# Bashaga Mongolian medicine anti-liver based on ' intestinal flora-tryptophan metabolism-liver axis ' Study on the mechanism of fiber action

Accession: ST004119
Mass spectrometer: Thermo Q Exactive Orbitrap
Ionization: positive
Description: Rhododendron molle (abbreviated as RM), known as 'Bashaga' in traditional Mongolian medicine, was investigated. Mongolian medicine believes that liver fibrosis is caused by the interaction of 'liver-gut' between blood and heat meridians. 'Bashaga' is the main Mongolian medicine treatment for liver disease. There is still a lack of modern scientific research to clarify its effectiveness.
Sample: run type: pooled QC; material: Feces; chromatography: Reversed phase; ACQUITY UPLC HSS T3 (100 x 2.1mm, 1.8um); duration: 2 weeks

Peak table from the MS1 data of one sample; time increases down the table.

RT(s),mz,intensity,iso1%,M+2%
427,163.1482,2.9e5,-,-
427,547.3609,2.3e5,-,-
427,302.1860,2.0e5,-,-
427,649.3762,1.9e5,-,-
429,275.1228,2.0e6,-,-
429,644.4215,1.4e6,37,-
429,347.2216,9.2e5,-,-
429,454.3200,7.1e5,-,-
429,454.3359,5.8e5,-,-
429,311.2212,3.8e5,-,-
429,197.1537,3.4e5,-,-
429,508.2134,2.4e5,-,-
429,239.2370,2.4e5,-,-
429,314.3417,1.9e5,-,-
431,277.2163,1.3e6,-,-
431,333.2036,1.2e6,-,-
431,295.2270,8.8e5,19,-
431,683.5061,8.4e5,47,-
431,371.2586,5.6e5,-,-
431,746.4884,4.1e5,-,-
431,357.2999,3.9e5,-,-
431,407.2944,3.5e5,-,-
431,890.4947,2.8e5,-,-
431,294.2147,2.5e5,-,-
431,425.3048,2.4e5,-,-
431,677.3710,2.1e5,-,-
431,601.3120,2.1e5,-,-
434,658.4005,1.4e6,33,-
434,110.5222,1.4e6,-,-
434,109.0229,1.0e6,-,-
434,325.2375,6.2e5,-,-
434,141.9588,5.6e5,-,-
434,180.9899,2.0e5,-,-
434,130.5219,1.8e5,-,-
436,296.1465,1.2e6,21,-
436,275.2007,4.9e5,-,-
436,291.1956,3.3e5,-,-
436,385.3468,3.2e5,-,-
436,130.5335,2.6e5,-,-
436,663.3563,2.2e5,-,-
436,238.2247,2.1e5,-,-
436,309.2061,2.0e5,-,-
436,167.9987,1.6e5,-,-
436,367.3359,1.5e5,-,-
438,357.2789,2.0e6,28,-
438,417.3366,4.4e5,-,-
438,411.3626,4.1e5,31,-
438,104.1076,2.8e5,-,-
438,310.2377,2.8e5,-,-
440,443.3525,1.8e6,33,-
440,349.2352,7.1e5,-,-
440,309.2425,6.0e5,-,-
440,344.2800,3.9e5,-,-
440,473.3263,3.7e5,-,-
440,407.3308,3.6e5,-,-
440,200.2501,1.8e5,-,-
440,181.9779,1.7e5,-,-
442,162.0552,2.3e5,-,-
442,118.0866,1.6e5,-,-
445,443.1832,2.2e6,23,-
445,329.2688,1.8e6,-,-
445,351.2509,1.4e6,-,-
445,459.3472,1.3e6,31,-
445,311.2581,1.3e6,-,-
445,465.1653,1.2e6,-,-
445,415.3208,1.1e6,29,-
445,401.3418,8.1e5,28,-
445,297.2426,7.9e5,20,-
445,370.2953,6.7e5,-,-
445,293.2476,6.0e5,-,-
445,728.4061,4.8e5,-,-
445,383.3309,4.3e5,-,-
445,126.0553,1.8e5,-,-
445,300.2722,1.7e5,-,-
445,309.1887,1.5e5,-,-
447,112.5201,5.1e5,-,-
447,261.2216,4.8e5,-,-
447,919.9014,3.7e5,-,-
447,556.3694,3.1e5,-,-
447,661.5247,2.8e5,34,-
447,130.1641,2.0e5,-,-
447,243.2110,1.9e5,-,-
449,428.3736,1.2e6,28,-
449,371.2795,6.8e5,-,-
449,431.3125,6.2e5,28,-
449,253.1798,3.1e5,-,-
449,387.2893,2.5e5,-,-
449,413.3043,2.4e5,-,-
449,456.3554,2.3e5,-,-
449,229.1437,2.3e5,-,-
449,201.2354,1.9e5,-,-
449,920.2372,1.7e5,-,-
451,439.3208,1.7e6,21,-
451,233.1537,2.2e5,-,-
453,144.0657,6.5e5,-,-
453,331.2844,4.0e5,-,-
453,626.3667,2.4e5,-,-
453,421.3096,1.7e5,-,-
455,313.2738,1.9e6,23,-
455,554.4207,9.9e5,31,-
455,295.2633,9.1e5,-,-
455,460.2800,6.7e5,-,-
455,321.2426,6.5e5,-,-
455,543.2916,6.1e5,-,-
455,659.3538,5.4e5,-,-
455,355.2633,5.2e5,-,-
455,333.2039,5.1e5,-,-
455,441.3731,5.0e5,40,-
455,565.2737,3.3e5,-,-
455,110.0237,1.8e5,-,-
455,271.1155,1.6e5,-,-
455,528.3169,1.6e5,-,-
455,948.5360,1.6e5,-,-
458,423.3261,6.3e5,27,-
458,423.3623,6.0e5,-,-
458,501.3035,4.1e5,-,-
458,411.3260,3.8e5,-,-
458,385.3465,3.8e5,-,-
458,344.3524,2.8e5,-,-
458,211.1118,1.7e5,-,-
460,205.1589,1.9e6,-,-
460,271.2269,1.5e6,-,-
460,441.3368,1.4e6,27,-
460,193.1590,1.2e6,14,-
460,177.1640,1.1e6,-,-
460,233.1901,9.4e5,-,-
460,255.2320,8.8e5,-,-
460,189.1640,8.1e5,-,-
460,391.3360,8.1e5,-,-
460,219.1745,7.5e5,-,-
460,215.1796,6.7e5,-,-
460,221.1901,6.5e5,-,-
460,245.1902,6.4e5,-,-
460,337.2739,6.2e5,20,-
460,203.1797,6.1e5,-,-
460,201.1639,5.8e5,-,-
460,187.1484,5.4e5,-,-
460,217.1954,3.0e5,-,-
460,145.1014,2.9e5,-,-
460,253.2165,2.2e5,-,-
460,191.1795,2.0e5,-,-
460,217.1590,1.8e5,-,-
460,104.1075,1.7e5,-,-
460,177.1275,1.5e5,-,-
460,273.2213,1.5e5,-,-
460,397.3467,1.5e5,-,-
460,405.3004,1.5e5,-,-
462,544.3377,2.0e6,26,-
462,415.3033,1.4e6,-,-
462,407.3309,1.1e6,-,-
462,466.3684,9.0e5,-,-
462,485.3622,8.9e5,-,-
462,175.1484,8.7e5,-,-
462,702.4633,8.4e5,26,-
462,237.2215,8.0e5,-,-
462,231.1746,5.6e5,-,-
462,133.1014,5.5e5,-,-
462,221.1538,4.5e5,-,-
462,647.4490,4.2e5,-,-
462,204.1385,3.9e5,-,-
462,159.1170,3.8e5,-,-
462,397.3105,3.5e5,-,-
462,173.1328,3.2e5,-,-
462,515.3351,3.1e5,-,-
462,119.0860,3.0e5,-,-
462,513.3560,2.9e5,-,-
462,326.2877,2.8e5,-,-
462,660.3564,2.6e5,-,-
462,804.5314,2.6e5,-,-
462,189.1274,2.5e5,-,-
462,288.6406,2.5e5,-,-
462,327.2898,2.4e5,-,-
462,505.3516,2.0e5,-,-
462,787.4514,2.0e5,-,-
462,573.3174,2.0e5,-,-
462,285.2214,1.7e5,-,-
462,477.3202,1.7e5,-,-
462,433.3316,1.6e5,-,-
462,213.1638,1.6e5,-,-
462,507.3684,1.4e5,-,-
464,482.3610,1.2e6,-,-
464,716.4423,1.1e6,33,-
464,480.3450,9.6e5,31,-
464,259.2058,5.3e5,-,-
464,539.3191,3.7e5,-,-
464,347.2580,3.4e5,-,-
464,237.1850,3.1e5,-,-
464,373.2738,3.0e5,-,-
464,429.3369,2.9e5,-,-
464,487.3404,2.6e5,-,-
464,336.2533,2.4e5,-,-
464,389.2685,2.2e5,-,-
464,465.3577,1.8e5,-,-
464,205.1952,1.8e5,-,-
464,447.3471,1.7e5,-,-
466,249.1850,1.8e6,18,-
466,320.1048,5.8e5,-,-
466,407.3157,3.7e5,-,-
466,209.0962,2.3e5,-,-
466,191.1066,1.8e5,-,-
